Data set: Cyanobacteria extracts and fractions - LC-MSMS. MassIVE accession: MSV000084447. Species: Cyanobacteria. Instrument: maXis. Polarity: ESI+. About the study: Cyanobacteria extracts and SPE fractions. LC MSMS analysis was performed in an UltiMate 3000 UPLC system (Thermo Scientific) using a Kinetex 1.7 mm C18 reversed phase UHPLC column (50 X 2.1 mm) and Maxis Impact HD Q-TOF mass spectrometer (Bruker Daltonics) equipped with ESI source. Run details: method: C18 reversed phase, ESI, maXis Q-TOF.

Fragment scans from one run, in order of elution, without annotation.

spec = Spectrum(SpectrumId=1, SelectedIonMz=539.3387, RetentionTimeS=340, peaks={325.1585: 8, 308.1501: 19, 307.1468: 100, 290.1389: 12, 289.1352: 63})

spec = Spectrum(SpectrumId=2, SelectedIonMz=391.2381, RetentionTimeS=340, peaks={391.2381: 100, 369.1673: 5, 349.1409: 6, 319.1803: 17, 318.1673: 6, 307.1473: 86, 299.0534: 7, 291.1429: 6, 290.1383: 11, 289.1374: 31, 226.0291: 8, 225.0296: 6, 223.0491: 6, 147.0175: 12, 140.0448: 10})

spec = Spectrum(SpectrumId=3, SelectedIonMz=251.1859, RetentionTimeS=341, peaks={215.1637: 11, 189.1460: 7, 173.1118: 13, 163.0909: 10, 159.0943: 11, 149.1099: 18, 149.0738: 21, 147.0930: 7, 145.0786: 28, 137.1100: 7, 137.0749: 6, 136.0972: 5, 135.0927: 57, 135.0560: 6, 133.0759: 19, 131.0609: 24, 123.0897: 10, 122.0784: 5, 121.0755: 44, 119.0594: 28, 117.0437: 7, 109.0736: 47, 109.0370: 5, 107.0586: 42, 105.0427: 19, 96.0604: 6, 95.0572: 87, 94.0452: 5, 93.0410: 57, 91.0247: 30, 81.0399: 100, 80.0273: 5, 79.0229: 31, 71.0166: 5, 67.0216: 38, 65.0076: 5})

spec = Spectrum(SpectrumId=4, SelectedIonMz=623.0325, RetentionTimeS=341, peaks={623.0323: 100, 559.0184: 4, 558.0145: 25, 541.0077: 9, 540.0039: 87, 477.9856: 31, 475.9891: 19, 457.9766: 6, 455.9817: 16, 415.9658: 13, 413.9706: 10, 393.9630: 17, 351.9510: 8, 333.9415: 4, 331.9439: 8, 289.9309: 5})

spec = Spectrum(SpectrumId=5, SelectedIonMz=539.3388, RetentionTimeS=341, peaks={325.1571: 7, 308.1507: 20, 307.1468: 100, 290.1382: 10, 289.1356: 62})

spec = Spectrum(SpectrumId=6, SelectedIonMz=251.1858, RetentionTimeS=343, peaks={215.1614: 14, 191.1589: 9, 187.1275: 7, 177.1071: 7, 173.1142: 8, 171.0988: 6, 163.0909: 15, 159.0938: 30, 149.1089: 19, 149.0732: 15, 147.0948: 9, 145.0790: 21, 137.1075: 16, 136.0971: 7, 135.0934: 69, 135.0569: 20, 133.0746: 17, 131.0597: 31, 130.0582: 6, 123.0927: 24, 121.0747: 49, 119.0590: 17, 117.0434: 16, 109.0744: 48, 107.0581: 48, 105.0440: 8, 96.0613: 9, 95.0572: 97, 94.0472: 6, 93.0418: 59, 91.0260: 21, 85.0343: 6, 82.0418: 6, 81.0394: 100, 79.0240: 48, 67.0210: 45})

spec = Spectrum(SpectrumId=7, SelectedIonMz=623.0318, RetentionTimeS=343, peaks={623.0318: 100, 558.0152: 28, 541.0072: 10, 540.0040: 80, 478.9864: 4, 477.9857: 32, 475.9893: 17, 457.9782: 4, 455.9829: 19, 415.9666: 12, 413.9720: 12, 393.9626: 18, 353.9462: 4, 351.9507: 7, 331.9429: 9, 291.9255: 4, 290.9153: 4, 289.9306: 6})

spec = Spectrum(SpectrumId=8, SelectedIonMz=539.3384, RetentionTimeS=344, peaks={325.1603: 7, 308.1505: 21, 307.1470: 100, 290.1383: 11, 289.1354: 56})

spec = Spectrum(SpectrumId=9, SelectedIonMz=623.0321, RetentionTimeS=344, peaks={623.0323: 100, 559.0168: 3, 558.0152: 26, 541.0091: 9, 540.0038: 85, 477.9850: 31, 475.9889: 20, 457.9787: 4, 455.9832: 12, 415.9674: 10, 413.9694: 11, 395.9588: 3, 393.9659: 18, 353.9467: 3, 351.9512: 6, 331.9445: 8, 289.9313: 6, 269.9238: 4})

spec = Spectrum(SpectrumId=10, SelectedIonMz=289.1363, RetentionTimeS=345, peaks={289.1353: 100, 271.1258: 9, 255.0740: 8, 241.0964: 8, 237.0644: 16, 224.9236: 8, 201.0655: 8, 195.0479: 7, 188.8970: 10, 187.0428: 10, 183.0147: 8, 171.0124: 10, 167.0175: 10, 155.0164: 12, 150.9843: 8, 140.9976: 8, 138.9839: 16, 128.9589: 11, 122.9874: 8, 121.0743: 7, 119.0580: 9, 104.9725: 7, 98.9467: 10, 97.9382: 12})

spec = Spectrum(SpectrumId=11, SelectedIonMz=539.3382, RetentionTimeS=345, peaks={449.0964: 3, 411.1060: 4, 373.1219: 4, 325.1571: 13, 311.0804: 3, 308.1497: 21, 307.1464: 100, 290.1346: 12, 289.1349: 57})

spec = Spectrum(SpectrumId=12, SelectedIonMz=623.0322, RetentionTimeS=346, peaks={623.0316: 100, 558.0156: 33, 541.0085: 11, 540.0046: 90, 478.9815: 5, 477.9838: 33, 475.9900: 19, 457.9784: 5, 455.9829: 16, 415.9673: 13, 413.9717: 14, 393.9620: 24, 373.9559: 4, 353.9474: 5, 351.9518: 9, 331.9429: 10, 329.9472: 4, 290.9171: 5, 289.9312: 7, 269.9241: 4})

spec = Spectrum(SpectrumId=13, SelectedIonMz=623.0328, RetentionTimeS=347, peaks={623.0313: 100, 559.0197: 3, 558.0146: 27, 541.0038: 9, 540.0038: 79, 477.9857: 30, 475.9885: 18, 457.9804: 5, 455.9805: 16, 415.9680: 11, 413.9703: 12, 395.9619: 3, 393.9647: 15, 353.9473: 4, 351.9503: 7, 333.9377: 4, 331.9447: 9, 289.9298: 7, 287.9343: 4, 269.9240: 4})

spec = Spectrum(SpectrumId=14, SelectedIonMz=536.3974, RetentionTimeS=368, peaks={513.3774: 5, 322.1877: 4, 321.1839: 24, 304.1768: 15, 303.1728: 100, 286.1644: 5, 285.1608: 33, 268.1523: 4, 267.1488: 26})

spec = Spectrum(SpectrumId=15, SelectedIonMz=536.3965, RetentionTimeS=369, peaks={339.1962: 5, 321.1844: 45, 304.1757: 16, 303.1714: 100, 286.1578: 6, 285.1604: 41, 267.1501: 22, 264.2570: 7, 262.9115: 7, 194.9176: 5, 158.9442: 5, 64.9463: 8})

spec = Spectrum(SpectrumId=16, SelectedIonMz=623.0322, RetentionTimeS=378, peaks={623.0318: 100, 558.0154: 26, 541.0069: 11, 540.0042: 82, 478.9812: 4, 477.9850: 30, 475.9882: 19, 457.9764: 5, 455.9837: 16, 415.9660: 13, 413.9694: 11, 393.9632: 18, 373.9568: 4, 353.9471: 5, 352.9390: 4, 351.9514: 9, 331.9442: 10, 289.9312: 5, 287.9357: 4})

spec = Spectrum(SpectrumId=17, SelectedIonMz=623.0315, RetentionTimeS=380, peaks={623.0318: 100, 558.0148: 29, 541.0070: 11, 540.0032: 86, 478.9836: 4, 477.9847: 30, 475.9908: 20, 457.9797: 5, 455.9831: 19, 415.9656: 15, 413.9707: 17, 393.9631: 22, 373.9583: 4, 351.9517: 9, 331.9434: 10, 329.9474: 4, 289.9315: 7, 269.9233: 4})

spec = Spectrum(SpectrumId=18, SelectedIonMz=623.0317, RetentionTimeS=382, peaks={623.0319: 100, 558.0137: 30, 541.0065: 10, 540.0039: 83, 478.9817: 4, 477.9857: 33, 475.9888: 19, 457.9794: 5, 455.9818: 15, 415.9658: 11, 413.9720: 10, 393.9642: 18, 353.9464: 4, 351.9509: 7, 331.9430: 8, 290.9171: 4, 289.9322: 4, 269.9232: 4})

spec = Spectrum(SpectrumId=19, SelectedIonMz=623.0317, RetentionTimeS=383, peaks={623.0322: 100, 559.0190: 5, 558.0148: 32, 541.0068: 10, 540.0039: 89, 478.9822: 4, 477.9858: 34, 475.9881: 21, 457.9825: 6, 455.9831: 17, 415.9659: 12, 413.9713: 14, 393.9633: 19, 373.9581: 4, 351.9514: 6, 331.9448: 13, 289.9302: 6})

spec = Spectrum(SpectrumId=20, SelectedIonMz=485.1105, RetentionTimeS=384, peaks={485.1084: 100, 210.9101: 3, 162.8942: 3, 143.0626: 3})

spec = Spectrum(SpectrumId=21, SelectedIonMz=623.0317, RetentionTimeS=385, peaks={623.0312: 100, 559.0200: 4, 558.0154: 28, 541.0057: 9, 540.0038: 94, 478.9731: 4, 477.9862: 35, 475.9901: 17, 457.9788: 5, 455.9820: 18, 415.9672: 11, 413.9701: 14, 395.9600: 4, 393.9636: 22, 353.9445: 6, 351.9497: 6, 331.9428: 10, 290.9159: 4, 289.9330: 6})

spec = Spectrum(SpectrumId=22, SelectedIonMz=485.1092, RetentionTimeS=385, peaks={485.1082: 100, 336.9119: 1, 216.9067: 1, 210.9084: 1})

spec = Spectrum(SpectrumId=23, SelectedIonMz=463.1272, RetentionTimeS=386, peaks={356.0651: 3, 355.0578: 11, 324.8816: 3, 301.0490: 15, 300.0514: 47, 299.0491: 100, 285.9964: 4, 284.9987: 11, 283.0197: 10, 282.0420: 6, 281.0381: 33, 266.9839: 9, 265.0100: 5, 227.0238: 11, 226.0273: 18, 225.0265: 86, 224.0456: 15, 223.0474: 58, 209.0157: 4, 208.0157: 8, 207.0155: 17, 169.0319: 4, 168.0359: 3, 167.0362: 9, 149.0231: 9})

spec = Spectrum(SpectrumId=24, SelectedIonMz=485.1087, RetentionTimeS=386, peaks={485.1077: 100, 324.9343: 4, 223.0931: 4, 158.9435: 4})

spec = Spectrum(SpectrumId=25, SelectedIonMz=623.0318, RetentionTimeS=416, peaks={623.0316: 100, 558.0159: 27, 541.0089: 10, 540.0037: 85, 477.9855: 29, 475.9897: 19, 457.9778: 5, 455.9820: 18, 415.9665: 11, 413.9716: 11, 393.9636: 18, 351.9524: 4, 333.9403: 4, 331.9444: 7, 291.9248: 4, 289.9310: 5})

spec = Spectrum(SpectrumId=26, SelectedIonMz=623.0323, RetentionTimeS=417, peaks={623.0320: 100, 558.0155: 26, 541.0059: 9, 540.0036: 80, 478.9834: 4, 477.9857: 33, 475.9890: 18, 457.9770: 6, 455.9831: 19, 415.9666: 12, 413.9700: 12, 395.9619: 4, 393.9637: 20, 353.9488: 4, 352.9374: 4, 351.9489: 7, 331.9438: 11, 329.9480: 4, 291.9257: 4, 290.9157: 5, 289.9298: 6, 269.9229: 4})

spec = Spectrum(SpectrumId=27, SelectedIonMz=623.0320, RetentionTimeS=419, peaks={623.0316: 100, 559.0188: 4, 558.0164: 28, 541.0070: 9, 540.0037: 81, 478.9833: 4, 477.9853: 34, 475.9899: 18, 457.9807: 6, 455.9827: 14, 415.9671: 11, 413.9697: 11, 393.9637: 17, 353.9474: 4, 351.9515: 7, 333.9396: 4, 331.9432: 10, 289.9305: 5, 287.9329: 4, 269.9236: 4})

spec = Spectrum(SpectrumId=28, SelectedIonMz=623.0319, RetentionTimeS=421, peaks={623.0329: 100, 558.0159: 23, 541.0060: 9, 540.0040: 82, 477.9848: 31, 475.9901: 16, 457.9762: 5, 455.9818: 16, 415.9674: 10, 413.9692: 12, 393.9639: 14, 353.9471: 5, 351.9522: 6, 331.9442: 9, 289.9316: 6, 269.9236: 4})

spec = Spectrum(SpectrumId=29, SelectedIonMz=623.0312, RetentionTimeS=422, peaks={623.0313: 100, 558.0134: 30, 541.0054: 8, 540.0036: 98, 478.9851: 5, 477.9856: 35, 475.9895: 22, 457.9780: 6, 455.9825: 18, 415.9670: 11, 413.9701: 15, 395.9596: 4, 393.9619: 23, 391.9681: 4, 353.9473: 5, 351.9509: 9, 333.9401: 6, 331.9437: 15, 290.9151: 5, 289.9307: 7, 269.9251: 4})

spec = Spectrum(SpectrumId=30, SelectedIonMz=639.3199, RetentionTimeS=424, peaks={639.3210: 31, 597.3268: 4, 596.3275: 43, 595.3273: 100, 566.2491: 5, 565.2405: 8, 540.2633: 7, 539.2625: 8, 522.3011: 3, 522.2484: 3, 521.2532: 14, 505.2894: 3, 504.2472: 6, 503.2415: 13})
